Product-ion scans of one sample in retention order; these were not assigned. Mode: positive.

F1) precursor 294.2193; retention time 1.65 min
strong (>30%): 222.0112 204.0012 120.0855 240.0210 206.1212
medium (5-30%): 107.0538 84.0847 130.0923 185.9908 277.1904 121.0884 223.0132 294.2197 103.0609

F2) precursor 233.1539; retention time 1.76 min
strong (>30%): 216.9456 198.9351 120.0848
medium (5-30%): 158.9340 84.9643 86.0996 194.9548 74.0659 84.0883 110.0757 72.0873 130.0879 203.9404

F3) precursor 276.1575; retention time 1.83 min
strong (>30%): 234.9546
medium (5-30%): 86.1023 252.9656 149.0281 216.9459 84.0860 132.1080 120.0851 198.9362 236.9574 213.9293 110.0771 235.9499 143.1233

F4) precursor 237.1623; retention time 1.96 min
strong (>30%): 234.9556 107.0531
medium (5-30%): 198.9330 216.9443 84.0862 183.9149 220.1348 203.9428 72.0878 218.9401 181.0442 163.0340 130.0923 169.9351

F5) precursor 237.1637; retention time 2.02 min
strong (>30%): 234.9561 107.0529
medium (5-30%): 203.9412 198.9329 216.9451 183.9183 201.9273 220.1341 169.9394 84.0867 72.0857 177.0176 200.9299 213.9243

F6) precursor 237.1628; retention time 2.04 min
strong (>30%): 234.9552 107.0542
medium (5-30%): 216.9444 201.9308 203.9409 198.9350 183.9172 185.9307 136.0791 218.9468 168.9298 235.1511 217.9433 220.1359

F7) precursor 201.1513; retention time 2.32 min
strong (>30%): 118.0699 176.9844 146.0640 144.0849 143.0768
medium (5-30%): 132.0854 86.1022 130.0705 174.9897 194.9960 158.9726 142.0706 159.0962 115.0600

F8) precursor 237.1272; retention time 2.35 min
strong (>30%): 234.9560 120.0859
medium (5-30%): 216.9451 107.0545 198.9338 169.9317 203.9431 183.9155 146.0651 147.1189 121.0849 213.9278 201.9265 84.0848

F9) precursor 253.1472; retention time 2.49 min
strong (>30%): 234.9551 120.0854 216.9436 148.1164
medium (5-30%): 84.0862 130.0910 110.0768 136.0814 137.0635 147.1168 175.1237 86.1026 70.0714 251.1770

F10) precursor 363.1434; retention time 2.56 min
strong (>30%): 304.0961 278.1170 260.1067
medium (5-30%): 86.0404 305.0979 279.1215 150.0591 261.1068 232.1107 110.0747
weak (<5%): 144.0856 176.0767 235.0874 231.0812

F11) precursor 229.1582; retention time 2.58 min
strong (>30%): 116.0757 86.1023 70.0716
medium (5-30%): 110.0766 117.0782
weak (<5%): 84.0868 69.0758 151.0437 71.0753 130.0891 87.1063 229.1612 72.0859 187.1278

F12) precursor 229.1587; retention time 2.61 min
strong (>30%): 116.0754 86.1020 70.0718
medium (5-30%): 69.0762 84.0871 117.0776
weak (<5%): 130.0921 147.1173 110.0756 129.1050 158.0882 151.0458 71.0748 98.0663

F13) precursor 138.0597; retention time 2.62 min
strong (>30%): 138.0597 79.0472
medium (5-30%): 78.0398 96.0497 124.0451 108.0478 111.0369
weak (<5%): 94.0454 136.0434 80.0534 123.0467 109.0557

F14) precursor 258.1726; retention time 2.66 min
strong (>30%): 183.1175 86.1025 175.1237 84.0504 138.0958 158.0963 116.0756 182.1334 155.1227
medium (5-30%): 200.1430 72.0871 130.1020 70.0721 101.0764

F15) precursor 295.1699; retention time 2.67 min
strong (>30%): 86.1019 136.0808 130.0921 147.1176 84.0868
medium (5-30%): 137.0645 165.0597 206.1208 129.1077 123.0493 120.0846 87.1051 107.0527 209.0428

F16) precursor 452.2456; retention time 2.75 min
strong (>30%): 143.1221 147.1171 262.1437 171.1177 72.0869 130.0914
medium (5-30%): 203.1091 333.1779 231.1017 136.0794 129.1068 302.1404 110.0759 284.1281

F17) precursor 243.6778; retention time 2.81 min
strong (>30%): 162.0590
medium (5-30%): 175.1245 238.0419 220.0336 158.0968 86.1026 72.0859 144.0500 84.0865 210.0482 192.0380 202.0209 134.1015 228.0585

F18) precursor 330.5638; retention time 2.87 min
strong (>30%): 162.0594 282.0317
medium (5-30%): 264.0213 238.0419 256.0525 220.0326 163.0625 246.0114 210.0473 254.0374 202.0217 228.0579 190.0537
weak (<5%): 144.0487

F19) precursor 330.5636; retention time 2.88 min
strong (>30%): 162.0595 282.0320
medium (5-30%): 264.0213 238.0421 256.0528 163.0626 220.0318 210.0479 254.0369 202.0213 246.0114 228.0582 144.0492
weak (<5%): 300.0413

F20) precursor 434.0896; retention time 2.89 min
strong (>30%): 230.0461 162.0593 282.0321
medium (5-30%): 264.0212 208.0642 190.0539 163.0624 246.0108 231.0496 300.0420 283.0369
weak (<5%): 256.0531 191.0733 265.0268

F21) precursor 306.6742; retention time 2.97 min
strong (>30%): 110.0765 264.2108 221.1691 86.1018 267.1121 220.1844 221.1059 266.1884
medium (5-30%): 205.1730 137.1116 176.0860 249.1011 239.1168 84.0866

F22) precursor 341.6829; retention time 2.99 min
strong (>30%): 110.0763 162.0592
medium (5-30%): 86.1016 324.1329 306.1226 116.0754 221.1079 252.1105 267.1136 84.0870 253.0954 120.0865 340.0594 156.0807

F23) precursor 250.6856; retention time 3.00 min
strong (>30%): 249.1631 86.1017 175.1219
medium (5-30%): 120.0854 110.0771 84.0874 70.0709 146.0651 137.0657 149.1129 151.1264 158.0947 91.0596 130.0724

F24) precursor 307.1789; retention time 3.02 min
strong (>30%): 70.0717 112.0922 170.1003 110.0758 137.0647
medium (5-30%): 307.1812 264.2104 86.1017 130.0704 84.0878 136.0788 266.1905 128.0747 156.0821

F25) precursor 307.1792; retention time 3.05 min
strong (>30%): 70.0720 112.0921 110.0756 170.1013 137.0648 86.1012
medium (5-30%): 128.0753 175.1254 84.0863 120.0849 130.0706 156.0800 136.0812 137.1114

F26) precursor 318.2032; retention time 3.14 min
strong (>30%): 132.1059 86.1019 219.1380 173.1325 159.1174 72.0877 120.0859 110.0755 266.0366
medium (5-30%): 276.2105 201.1272 84.0872 130.0908 70.0722

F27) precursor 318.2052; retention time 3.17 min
strong (>30%): 266.0370 146.0653 248.0280 238.0412 120.0860 130.0913 84.0865 132.1070
medium (5-30%): 173.1338 219.1381 86.1015 240.0575 72.0875 159.1159

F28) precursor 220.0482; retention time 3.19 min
strong (>30%): 146.0648 202.0211 128.0546
medium (5-30%): 107.0535 160.0816 184.0115 118.0696 162.0603 147.0670 186.0285 132.0476 174.0263 192.0360 156.0576

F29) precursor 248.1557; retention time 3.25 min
strong (>30%): 225.0948 155.1224
medium (5-30%): 112.1169 210.0715 107.0544 226.0981 84.0865 131.0541 113.0758 91.0593 120.0618 119.0539 103.0594 182.0759

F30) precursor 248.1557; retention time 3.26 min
strong (>30%): 225.0948 155.1225
medium (5-30%): 112.1170 210.0711 84.0865 226.0977 107.0540 113.0760 131.0539 91.0595 120.0616 182.0761 119.0539 179.0894

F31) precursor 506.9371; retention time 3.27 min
strong (>30%): 289.1423 374.1945 342.1687 221.0947 195.0805 177.1062
medium (5-30%): 86.1019 257.1168 267.1033 317.1361 392.2030 134.0647 245.1518 136.0804

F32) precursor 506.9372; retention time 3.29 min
strong (>30%): 289.1423 221.0960 342.1695 374.1938 195.0804 136.0801 177.1058 257.1168 86.1026 317.1369 151.0905 134.0646
medium (5-30%): 267.0998 180.0700

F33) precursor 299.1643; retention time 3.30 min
strong (>30%): 120.0856
medium (5-30%): 159.0957 103.0594 121.0890 132.0862 231.1161 175.1242 158.0954 186.0979 110.0763 116.0759
weak (<5%): 84.0499 130.0690 86.1025

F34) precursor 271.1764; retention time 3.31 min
strong (>30%): 107.0541 155.1227 150.0719 191.0748 112.1171
medium (5-30%): 165.0951 163.0801 135.0484 84.0868 206.1223 113.0756 151.0775 121.0690 129.1438

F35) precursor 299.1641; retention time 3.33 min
strong (>30%): 120.0855
medium (5-30%): 159.0965 86.1020 103.0598 175.1238 223.0295 241.0403 186.0971 132.0852 116.0738 231.1165 110.0765 158.0974 121.0888

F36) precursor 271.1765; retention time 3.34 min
strong (>30%): 107.0541 155.1222 150.0719 112.1172 191.0738
medium (5-30%): 165.0961 84.0867 121.0692 135.0488 163.0797 206.1225 223.0321 113.0760 241.0421

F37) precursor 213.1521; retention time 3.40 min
strong (>30%): 135.1211
medium (5-30%): 93.0753 107.0907 133.1062 79.0600 91.0595 105.0501 149.1367 136.1251 195.0960 105.0739
weak (<5%): 97.0700 137.0639 177.1311

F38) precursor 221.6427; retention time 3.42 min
strong (>30%): 107.0542
medium (5-30%): 206.1221 162.0595 108.0576
weak (<5%): 121.0697 149.0643 144.0485 100.0808 105.0499 207.1238 163.0628 72.0880 134.0642 77.0446

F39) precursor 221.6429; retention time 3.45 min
strong (>30%): 107.0542 162.0596
medium (5-30%): 206.1223 144.0492 134.0646 163.0624 116.0544 108.0581 148.0440
weak (<5%): 121.0701 105.0499 72.0864 149.0638 145.0516

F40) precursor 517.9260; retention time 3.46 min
strong (>30%): 159.0962 289.1429 374.1948 221.0960 342.1694 195.0815 392.2043 136.0807 130.0702 257.1164
medium (5-30%): 267.1012 204.1047 177.1075 134.0651

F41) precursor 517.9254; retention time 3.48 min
strong (>30%): 159.0960 289.1422 342.1679 374.1952 86.1021 221.0954 136.0798 130.0698
medium (5-30%): 195.0812 392.2052 257.1153 177.1056 267.0997 317.1379

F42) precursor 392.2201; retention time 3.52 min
strong (>30%): 199.1487 319.1755 98.1016 171.1544 120.0861 86.1022
medium (5-30%): 155.1228 166.0898 136.0819 320.1811 181.1385 201.1271 130.0670 130.0916

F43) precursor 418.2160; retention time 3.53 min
strong (>30%): 159.0962 170.0642 130.0695 132.0855
medium (5-30%): 86.1022 289.1434 195.0802 177.1065 221.0956 160.0992 134.0648 257.1145 136.0809 132.1059

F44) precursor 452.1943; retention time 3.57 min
strong (>30%): 452.1937 299.1860 159.1174
medium (5-30%): 239.1795 273.1689 120.0857 86.1020 260.0610 169.1385 187.1099 188.0402 157.9928 197.1310 159.0962

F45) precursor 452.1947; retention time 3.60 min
strong (>30%): 452.1942 299.1868 159.1176 120.0860 86.1020 239.1784
medium (5-30%): 187.1119 273.1700 180.1062 206.1214 126.0962 72.0875 260.0580 188.0400

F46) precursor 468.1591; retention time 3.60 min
strong (>30%): 206.1218 468.1600 236.1320 455.2570
medium (5-30%): 177.0585 86.1018 137.0638 173.1326 120.0857 250.1463 136.0795 307.2047 107.0537 324.2305

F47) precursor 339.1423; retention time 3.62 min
strong (>30%): 120.0858 245.1091 121.0896 254.1148 228.1061 116.0750
medium (5-30%): 110.0766 86.1014 195.0906 319.0986 172.0328 208.0505 253.1050 70.0721

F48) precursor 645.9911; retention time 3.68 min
strong (>30%): 244.1330
medium (5-30%): 185.1691 147.0811 86.1022 229.1567 213.1638 215.1440 245.1355 169.1380 201.1284 197.1324 187.1486 70.0720 229.1216

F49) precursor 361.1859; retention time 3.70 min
strong (>30%): 289.1666 361.1879
medium (5-30%): 86.1023 120.0861 110.0752 290.1718 159.0950 130.0704 147.1196 132.0829 130.0878 170.0651 199.1847 171.0862

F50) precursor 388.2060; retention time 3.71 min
strong (>30%): 120.0860 372.1909 386.1874 116.0753 194.0549 182.0534
medium (5-30%): 265.0908 282.1626 137.1372 136.0802 354.1832 86.1019 110.0711 385.2183

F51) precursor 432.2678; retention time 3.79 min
strong (>30%): 136.0804 86.1023 187.1128 273.1273 159.0955 279.1004 120.0858
medium (5-30%): 173.1332 215.1065 429.2475 130.0704 147.1187 251.1066 378.1674

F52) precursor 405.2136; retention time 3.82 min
strong (>30%): 333.1917 405.2112 159.0959
medium (5-30%): 136.0803 120.0857 110.0756 130.0691 170.0653 202.0894 132.0852 334.1923 188.0753 225.0803 130.0908

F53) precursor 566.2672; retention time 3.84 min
strong (>30%): 159.0960 130.0698 235.1222
medium (5-30%): 331.1556 233.1532 110.0765 132.1072 212.1081 563.2869 120.0859 86.1020 234.1384 215.1417 162.0808

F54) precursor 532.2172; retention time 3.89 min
strong (>30%): 532.2181
medium (5-30%): 110.0764 257.1420 120.0852 285.1366 263.1414 130.0909 245.1529 225.1630 132.0697 116.0755 243.1740
weak (<5%): 86.1026 159.0956

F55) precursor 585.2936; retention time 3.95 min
strong (>30%): 166.0541 585.2934
medium (5-30%): 295.1684 541.2689 138.0594 181.1011 167.0572 120.0860 122.0651 116.0753 251.1422 263.1415
weak (<5%): 296.1716 126.0604

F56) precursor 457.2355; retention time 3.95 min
strong (>30%): 206.1214 229.1584 309.1840
medium (5-30%): 144.1065 126.0959 292.1576 251.1421 86.1014 107.0546 143.1226 291.1730 199.1839 207.1250 187.1470

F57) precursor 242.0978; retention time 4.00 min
strong (>30%): 137.0645 197.0165 179.0058
medium (5-30%): 160.9963 215.0265 122.0409 229.0902 211.0787 150.0721 138.0681 94.0460 187.0810
weak (<5%): 174.0487 242.0965

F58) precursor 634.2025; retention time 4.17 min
strong (>30%): 536.2366 537.2396
medium (5-30%): 534.2205 538.2369 554.2469 535.2241
weak (<5%): 552.2312 520.2711 518.2262 522.2473 539.2408 555.2492 500.2172 502.2576

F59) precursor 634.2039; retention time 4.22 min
strong (>30%): 536.2369 537.2401
medium (5-30%): 534.2213 538.2383 554.2469
weak (<5%): 522.2476 520.2713 518.2268 535.2250 555.2482 500.2137 540.2332 502.2648 552.2307

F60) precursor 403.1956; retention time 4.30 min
strong (>30%): 331.1752 403.1964
medium (5-30%): 332.1792 273.1688 345.1939
weak (<5%): 357.1601 120.0864 274.1768 273.1337 130.0716 333.1831 346.1947 105.0742 348.2915

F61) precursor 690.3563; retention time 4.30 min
strong (>30%): 443.2895 199.1847 183.1527 211.1481 227.1799 536.2376 86.1015 217.1412 233.1524 120.0851 312.1956
medium (5-30%): 444.2918 245.1342 552.2081

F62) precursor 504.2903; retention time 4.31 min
strong (>30%): 213.1638 241.1586
medium (5-30%): 169.1378 263.1436 116.0750 120.0865 382.2615 214.1670 112.1161 197.1328 100.0815 86.1018 126.0265 221.1561

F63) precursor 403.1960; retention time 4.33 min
strong (>30%): 331.1752 403.1964
medium (5-30%): 332.1786 273.1701 345.1923 120.0865 346.1928
weak (<5%): 209.1089 159.1221 273.1337 331.1186 274.1741 371.1172 95.0896

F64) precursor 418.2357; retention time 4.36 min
strong (>30%): 295.1466 120.0862
medium (5-30%): 294.1389 116.0751 319.2284 181.1372 128.1117 225.1639 347.2094 296.1507 133.1066 235.1254 320.2257 263.1402

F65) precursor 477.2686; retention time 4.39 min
strong (>30%): 477.2691 405.2483
medium (5-30%): 406.2521 351.1868 369.1968 85.0339 120.0859
weak (<5%): 247.0886 352.1890 279.2363 451.1724 407.2531 405.1817 109.1068

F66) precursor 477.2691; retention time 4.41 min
strong (>30%): 477.2690 405.2484
medium (5-30%): 406.2505 351.1879
weak (<5%): 247.0878 369.1966 120.0867 225.1645 352.1891 109.1058 347.2105 126.0268 475.2462 85.0354

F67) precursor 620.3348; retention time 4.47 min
strong (>30%): 206.1215 277.1949 454.2721 472.2824 520.2701 484.2514 373.1791 502.2623 148.0087 466.2354
medium (5-30%): 455.2731 620.3369 395.2576 207.1209

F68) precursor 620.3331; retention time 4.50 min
strong (>30%): 520.2689 373.1783 466.2348 484.2507 148.0085 502.2598 206.1210 395.2575 467.2434 250.1111 277.1946 465.2271 454.2723 472.2831

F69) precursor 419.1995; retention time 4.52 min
strong (>30%): 345.1921 419.2012 347.1796 417.2135 249.1058 307.1443 273.1711
medium (5-30%): 106.0542 289.1344 416.3386 295.1462 348.1791 191.0639 209.0731

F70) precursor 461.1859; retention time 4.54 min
strong (>30%): 461.1879 130.0542 148.0656
medium (5-30%): 137.0652 384.1569 84.0500 373.1494 372.1570 304.1958 120.0867 364.1443 393.1658 459.2433 307.0974

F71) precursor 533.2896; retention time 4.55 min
strong (>30%): 533.2911 408.2779
medium (5-30%): 126.0265 531.2926 483.3604 247.1735 337.2510 147.1187 501.3694 229.1624 407.2920 85.0350 409.2801 130.0923

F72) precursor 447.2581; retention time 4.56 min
strong (>30%): 375.2377 447.2591
medium (5-30%): 376.2423 110.0766 140.1110 124.0800 134.0328
weak (<5%): 137.0637 156.0814 351.1868 369.1961 120.0855 377.2454 445.2568

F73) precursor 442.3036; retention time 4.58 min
strong (>30%): 375.2390 137.0636 131.0756
medium (5-30%): 177.0584 323.0920 250.1479 267.1760 206.1228 120.0854 145.0330 324.0955 124.0822 133.1040 440.2621

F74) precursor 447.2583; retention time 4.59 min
strong (>30%): 375.2381 447.2584
medium (5-30%): 376.2403 124.0808
weak (<5%): 110.0769 140.1111 445.2607 377.2451 156.0824 351.1900 136.0660 134.0312 369.1983 137.0646

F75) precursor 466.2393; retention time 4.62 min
strong (>30%): 225.1636 181.1375
medium (5-30%): 345.1470 169.1369 273.1671 156.0813 279.1742 86.1016 226.1682 110.0753 160.0833 172.1201 112.0815 209.1329

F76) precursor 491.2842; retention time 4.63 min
strong (>30%): 491.2848 419.2639
medium (5-30%): 420.2675 233.1678 369.1969 351.1868 120.0858
weak (<5%): 116.0752 261.1611 229.1588 86.1024 209.1363 387.2050 234.1720

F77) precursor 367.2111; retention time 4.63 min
strong (>30%): 367.2112
medium (5-30%): 365.1972 109.1078 263.0831 107.0539 133.1045 110.0767 180.1055 209.1336 351.1818 137.0669 261.1911 150.1014 264.0875

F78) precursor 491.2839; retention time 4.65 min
strong (>30%): 491.2848 419.2639
medium (5-30%): 420.2672 233.1685 351.1855 369.1976
weak (<5%): 120.0852 116.0750 86.1014 261.1611 489.3177 209.1375 421.2693 387.2100

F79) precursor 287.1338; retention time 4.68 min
strong (>30%): 199.9937 181.9842 162.1174 85.0340 163.9747
medium (5-30%): 218.0060 201.9948 144.1059 248.0810 131.0896 271.1245 163.1207 159.1219 105.0751

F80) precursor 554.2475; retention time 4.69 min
strong (>30%): 554.2464 148.0083
medium (5-30%): 498.2161 373.2024 536.2369 396.1850 288.1982 428.2100 551.3798 144.1061
weak (<5%): 372.2166 537.2415 453.2991 267.1731

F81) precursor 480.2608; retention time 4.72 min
strong (>30%): 480.2594 359.1630 358.1547 367.1748
medium (5-30%): 331.1699 368.1808 299.1444 330.1588 184.0782 360.1641 348.2169 271.1508 477.2796 133.1074

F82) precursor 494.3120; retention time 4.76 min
strong (>30%): 312.1990 330.2081 313.1845 287.1661 258.1889
medium (5-30%): 245.1581 304.1938 491.2800 376.2162 136.0812 419.2614 412.2885 134.0660 161.0646

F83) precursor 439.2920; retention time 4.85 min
strong (>30%): 131.0750 123.0489 277.1826 85.0344
medium (5-30%): 103.0815 137.0646 439.2898 144.1062 249.1853 231.1190 132.0795 379.2170 149.0661 109.1045

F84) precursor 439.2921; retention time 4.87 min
strong (>30%): 137.0644 131.0753
medium (5-30%): 103.0806 308.0705 351.0897 277.1826 123.0483 85.0350 250.1459 422.1627 371.2123 309.0778 325.1096 247.1238

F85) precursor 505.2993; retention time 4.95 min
strong (>30%): 505.3008 433.2792
medium (5-30%): 434.2811 355.2663
weak (<5%): 503.2968 447.2945 435.2806 373.2769 489.3681 502.3741 448.3007 115.0916 159.1203 447.2558

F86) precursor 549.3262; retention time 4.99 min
strong (>30%): 549.3273 477.3033
medium (5-30%): 547.3559 547.3281 478.3079
weak (<5%): 546.3279 463.2178 455.3187 381.3193 445.2067 491.3204 355.2671 409.1843 479.3077

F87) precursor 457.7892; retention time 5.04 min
strong (>30%): 389.2541
medium (5-30%): 455.2618 363.2169 355.2654 159.1217 390.2540 431.2651 456.2644 387.2396 131.0755 161.1370 429.2343 447.2448 133.1064

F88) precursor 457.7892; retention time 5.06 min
strong (>30%): 389.2540
medium (5-30%): 455.2641 363.2159 355.2654 456.2652 447.2486 390.2531 431.2652 351.1869 147.1202 387.2351 135.1223 429.2296 371.2162

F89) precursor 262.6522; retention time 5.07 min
strong (>30%): 223.1211 232.1262 214.1157 105.0755
medium (5-30%): 224.1275 196.1035 205.1100 145.1062 241.1291 184.0971 181.0593 95.0919 191.1035 164.0893

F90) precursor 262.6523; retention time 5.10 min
strong (>30%): 223.1208 232.1252 214.1150
medium (5-30%): 191.1055 205.1117 182.1005 241.1315 217.0783 133.1060 145.1053 195.1075 93.0758 199.0673 200.1107

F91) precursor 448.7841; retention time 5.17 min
strong (>30%): 447.2436 429.2342
medium (5-30%): 355.2665 159.1220 445.2267 446.2795 147.1212 356.2708 161.1365 430.2335 373.2766 427.2166 411.2226 446.7834

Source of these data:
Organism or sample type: Mus musculus
Acquired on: impact
Study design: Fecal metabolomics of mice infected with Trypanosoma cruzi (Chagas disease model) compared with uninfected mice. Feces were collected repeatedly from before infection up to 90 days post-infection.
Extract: 50% methanol
Health: Chagas disease (infected)
Treatment: Trypanosoma cruzi infection (CL+Luc)
Latitude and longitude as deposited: 32.84 N, 117.26 W
Material: feces
Method: LC-MS C18 positive ESI, maXis Impact
Infection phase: post
Time: day 10 post-infection
Keywords: Chagas, fecal, Trypanosoma cruzi
Accession: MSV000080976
